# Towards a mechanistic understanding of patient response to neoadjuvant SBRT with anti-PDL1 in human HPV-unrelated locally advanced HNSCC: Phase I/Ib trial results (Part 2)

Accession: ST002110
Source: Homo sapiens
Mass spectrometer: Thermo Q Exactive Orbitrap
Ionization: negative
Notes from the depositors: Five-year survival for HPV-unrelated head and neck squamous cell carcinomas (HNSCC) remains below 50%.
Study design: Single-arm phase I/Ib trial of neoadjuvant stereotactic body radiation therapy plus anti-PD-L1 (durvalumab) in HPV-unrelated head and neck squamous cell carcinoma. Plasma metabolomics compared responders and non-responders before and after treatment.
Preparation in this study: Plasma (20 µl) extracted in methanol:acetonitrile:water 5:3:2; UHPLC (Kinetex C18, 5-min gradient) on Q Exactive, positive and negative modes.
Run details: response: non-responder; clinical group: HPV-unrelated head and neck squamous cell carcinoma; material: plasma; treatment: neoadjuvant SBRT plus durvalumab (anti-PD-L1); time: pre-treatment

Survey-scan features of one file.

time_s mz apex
176 520.393 4.7e4
176 805.579 4.3e4
176 828.576 3.8e4
176 283.264 3.1e4
177 255.100 3.4e4
177 291.111 3.1e4
177 166.061 3.1e4
177 887.558 2.9e4
177 377.289 2.6e4
177 114.018 2.3e4
177 254.116 3.5e4
177 214.092 3.0e4
177 278.116 3.0e4
177 129.044 2.8e4
177 293.127 2.4e4
177 215.057 2.3e4
178 128.011 1.9e5
178 154.027 1.3e5
178 175.036 2.6e4
178 199.081 2.4e4
178 230.104 2.4e4
178 114.008 1.3e5
178 191.093 3.1e4
178 127.016 2.9e4
178 256.059 2.6e4
178 289.096 2.4e4
179 211.049 3.0e4
179 199.044 2.7e4
179 168.019 2.6e4
179 209.046 2.4e4
179 211.062 2.8e4
179 96.031 2.7e4
180 147.019 5.0e4
180 133.003 3.4e4
180 178.049 3.0e4
180 212.021 2.8e4
180 136.998 3.0e4
180 249.053 2.8e4
181 186.005 2.3e4
181 214.048 2.6e4
182 116.011 2.5e4
182 254.043 2.4e4
183 154.027 1.7e5
183 246.053 4.4e4
183 184.038 4.0e4
183 157.027 3.4e4
183 117.032 3.4e4
183 188.033 3.3e4
183 178.036 3.0e4
183 196.037 3.0e4
183 147.049 2.9e4
183 92.032 2.7e4
183 186.053 2.6e4
183 201.060 2.6e4
183 212.076 2.6e4
183 150.049 2.5e4
183 268.095 3.3e4
183 139.014 2.6e4
183 278.116 3.9e4
183 145.022 3.7e4
183 588.330 3.5e4
183 176.093 3.4e4
183 520.393 2.9e4
184 291.111 3.0e4
184 390.312 2.9e4
184 126.008 2.7e4
184 265.095 3.0e4
184 293.127 2.7e4
185 199.081 3.4e4
185 175.036 2.7e4
185 249.064 3.5e4
185 160.910 3.4e4
185 199.045 3.3e4
185 150.041 3.2e4
185 164.029 3.1e4
185 253.048 3.1e4
185 172.014 2.7e4
186 585.528 1.7e5
186 351.220 9.2e4
186 256.059 3.0e4
186 136.033 2.8e4
186 134.893 1.9e5
186 159.938 3.2e4
186 185.010 4.1e4
186 214.048 3.4e4
186 203.044 2.6e4
186 84.020 2.5e4
187 104.000 3.8e4
187 92.032 3.0e4
187 251.080 3.0e4
188 317.225 8.5e4
188 182.034 4.1e4
188 212.076 3.2e4
189 611.544 1.2e5
189 377.236 7.8e4
189 168.056 2.9e4
189 169.014 1.9e5
189 96.008 1.7e5
189 128.024 1.6e5
189 123.006 1.4e5
189 188.020 1.1e5
189 160.033 9.1e4
189 139.025 9.1e4
189 105.008 8.4e4
189 173.009 7.9e4
189 150.017 6.7e4
189 109.014 6.3e4
189 189.052 6.1e4
189 174.053 5.0e4
189 157.027 4.0e4
189 235.037 4.0e4
189 278.079 3.9e4
189 256.059 3.9e4
189 137.993 3.5e4
189 236.057 3.5e4
189 186.030 3.5e4
189 100.022 3.3e4
189 189.065 3.2e4
189 181.015 3.0e4
190 121.022 1.8e5
190 127.015 4.2e4
190 127.014 4.0e4
190 176.033 3.8e4
190 178.049 3.7e4
190 94.028 3.7e4
190 125.009 3.2e4
191 86.023 3.1e4
191 140.012 6.5e4
191 122.054 4.0e4
191 178.061 3.9e4
191 265.095 3.8e4
191 151.014 3.6e4
191 180.018 3.5e4
192 115.014 1.2e5
192 226.084 9.9e4
192 279.111 6.3e4
192 119.060 4.6e4
192 197.082 4.2e4
192 150.041 4.0e4
192 276.100 3.1e4
192 171.054 1.1e5
192 307.264 7.2e4
192 122.022 5.8e4
192 199.080 3.9e4
192 81.008 3.4e4
192 242.079 3.2e4
192 262.048 3.2e4
192 108.027 3.0e4
192 129.045 2.8e4
192 114.008 1.7e5
192 154.027 1.7e5
192 106.016 1.1e5
192 157.034 7.9e4
192 118.023 7.7e4
192 122.011 5.1e4
192 198.065 4.0e4
193 91.005 4.1e4
194 173.033 1.5e5
194 120.043 1.2e5
194 162.017 5.4e4
194 187.049 1.4e5
194 229.047 1.3e5
194 172.038 1.1e5
194 167.020 1.0e5
194 135.038 1.0e5
194 196.050 9.9e4
194 77.013 9.3e4
194 185.021 8.1e4
194 162.049 7.6e4
194 157.027 5.7e4
194 291.111 4.9e4
194 173.070 4.9e4
194 139.014 4.5e4
194 197.070 4.4e4
194 199.044 4.4e4
194 214.048 4.4e4
194 150.049 4.3e4
194 226.061 3.9e4
194 254.043 3.9e4
194 203.044 3.7e4
194 214.060 3.6e4
194 136.038 3.4e4
194 147.049 3.2e4
194 112.014 3.2e4
195 129.019 1.3e5
195 156.007 6.9e4
195 117.008 6.2e4
195 146.009 6.1e4
195 218.068 5.2e4
195 214.056 3.1e4
195 145.038 1.5e5
195 162.030 1.5e5
195 171.049 1.2e5
195 123.038 1.2e5
195 240.063 9.3e4
195 161.033 7.5e4
195 143.018 5.5e4
195 133.022 5.1e4
195 124.998 4.8e4
195 174.017 4.7e4
195 249.064 4.7e4
195 188.045 4.6e4
195 179.023 4.5e4
195 96.031 4.3e4
195 175.036 4.3e4
195 104.000 3.9e4
195 291.075 3.2e4
195 132.006 1.5e5
195 288.778 4.1e4
195 253.048 3.9e4
195 283.264 3.6e4
195 176.093 3.4e4
196 85.003 8.4e4
196 92.013 4.5e4
196 114.018 4.1e4
196 117.032 3.6e4
196 110.023 3.2e4
196 249.053 4.2e4
196 209.046 4.1e4
196 254.116 3.0e4
197 93.019 1.8e5
197 136.890 5.0e4
197 520.392 5.0e4
197 190.072 9.6e4
197 171.018 7.6e4
197 135.042 6.4e4
197 264.064 5.7e4
197 206.031 5.3e4
197 149.082 5.2e4
197 178.036 5.1e4
197 268.059 4.8e4
197 157.026 4.8e4
197 268.095 4.7e4
197 243.100 4.5e4
197 158.911 3.9e4
197 150.041 3.8e4
197 262.048 3.6e4
197 237.064 3.3e4
197 197.070 2.9e4
197 170.071 2.8e4
198 188.033 4.5e4
198 211.062 4.3e4
198 157.038 7.4e4
198 186.053 3.5e4
199 96.019 1.4e5
199 109.998 1.2e5
199 126.030 1.2e5
199 100.014 1.1e5
199 140.009 1.1e5
199 125.017 9.1e4
199 99.990 8.3e4
199 152.045 8.1e4
199 164.033 7.6e4
199 179.020 7.4e4
199 137.022 7.1e4
199 75.007 7.0e4
199 100.003 6.3e4
199 109.027 5.6e4
199 72.992 5.5e4
199 112.998 5.4e4
199 119.007 5.1e4
199 228.063 5.0e4
199 152.009 5.0e4
199 173.029 4.5e4
199 148.070 4.4e4
199 278.116 4.4e4
199 242.079 3.1e4
199 114.008 1.6e5
199 121.003 1.2e5
199 180.040 7.6e4
199 111.038 4.5e4
199 81.008 3.3e4
199 154.027 1.8e5
199 145.998 6.4e4
199 174.049 5.8e4
199 147.006 5.1e4
199 133.003 4.2e4
200 103.013 4.8e4
200 179.023 4.5e4
200 186.030 3.6e4
200 126.008 3.4e4
200 203.044 3.3e4
200 129.045 3.1e4
200 215.104 4.0e4
200 93.027 1.2e5
200 175.049 4.1e4
200 92.032 3.5e4
200 236.057 3.1e4
200 231.042 3.0e4
201 67.029 1.2e5
201 178.049 3.8e4
201 174.005 4.6e4
201 208.026 6.6e4
201 224.032 6.1e4
201 254.043 3.7e4
202 212.076 3.3e4
202 269.248 4.5e4
202 197.070 3.1e4
203 117.032 3.7e4
203 268.095 3.8e4
203 157.027 3.7e4
203 104.000 4.1e4
204 114.008 1.7e5
204 214.036 1.0e5
204 143.024 6.0e4
204 132.043 5.9e4
204 275.080 5.7e4
204 189.060 5.4e4
204 253.048 3.9e4
204 291.075 3.6e4
204 181.015 3.4e4
204 139.014 3.2e4
204 200.045 3.1e4
204 186.030 2.9e4
204 108.027 2.8e4
204 144.039 1.1e5
204 154.040 9.1e4
204 233.058 7.2e4
204 199.025 6.0e4
205 136.890 6.7e4
205 209.021 6.7e4
205 178.061 5.1e4
205 288.778 4.5e4
205 291.111 4.0e4
205 239.032 3.9e4
205 199.045 3.3e4
205 150.049 3.1e4
205 107.036 1.8e5
205 148.001 6.8e4
205 276.100 4.2e4
205 279.075 3.5e4
205 351.203 3.5e4
205 209.046 3.2e4
205 147.049 3.6e4
205 199.080 3.3e4
205 214.060 3.2e4
206 256.059 3.5e4
206 194.021 3.4e4
206 176.093 3.5e4
206 129.044 3.2e4
207 114.008 1.9e5
207 127.014 3.3e4
207 109.027 4.1e4
207 113.034 4.3e4
207 520.392 4.3e4
207 112.014 3.6e4
207 125.009 3.4e4
207 135.006 2.7e4
208 110.023 3.5e4
208 254.116 3.9e4
208 193.038 3.6e4
208 283.264 3.5e4
208 255.233 3.5e4
208 108.032 3.5e4
208 203.044 3.3e4
208 158.911 3.1e4
208 247.048 2.7e4
208 154.027 1.8e5
208 251.068 6.3e4
208 194.034 5.8e4
208 228.063 5.1e4
208 198.061 5.0e4
208 124.027 3.6e4
208 186.053 3.6e4
208 277.059 3.6e4
208 126.008 3.4e4
208 212.021 3.1e4
209 150.041 3.6e4
209 160.910 3.1e4
209 170.071 3.0e4
209 251.080 3.0e4
209 147.049 3.6e4
211 211.037 1.6e5
211 216.052 1.3e5
211 239.068 1.3e5
211 235.073 1.1e5
211 201.041 8.4e4
211 170.035 8.0e4
211 250.048 6.9e4
211 230.068 4.9e4
211 182.034 4.8e4
211 136.998 4.6e4
211 235.037 4.6e4
211 213.041 4.6e4
211 279.075 4.5e4
211 193.051 3.8e4
211 172.014 3.6e4
211 122.054 3.5e4
211 291.075 3.3e4
211 91.012 1.7e5
211 79.029 1.6e5
211 185.070 5.1e4
211 157.027 4.3e4
211 583.255 4.3e4
211 186.030 3.8e4
211 212.076 3.6e4
211 197.070 3.3e4
211 253.084 4.9e4
212 268.095 4.0e4
212 222.041 6.9e4
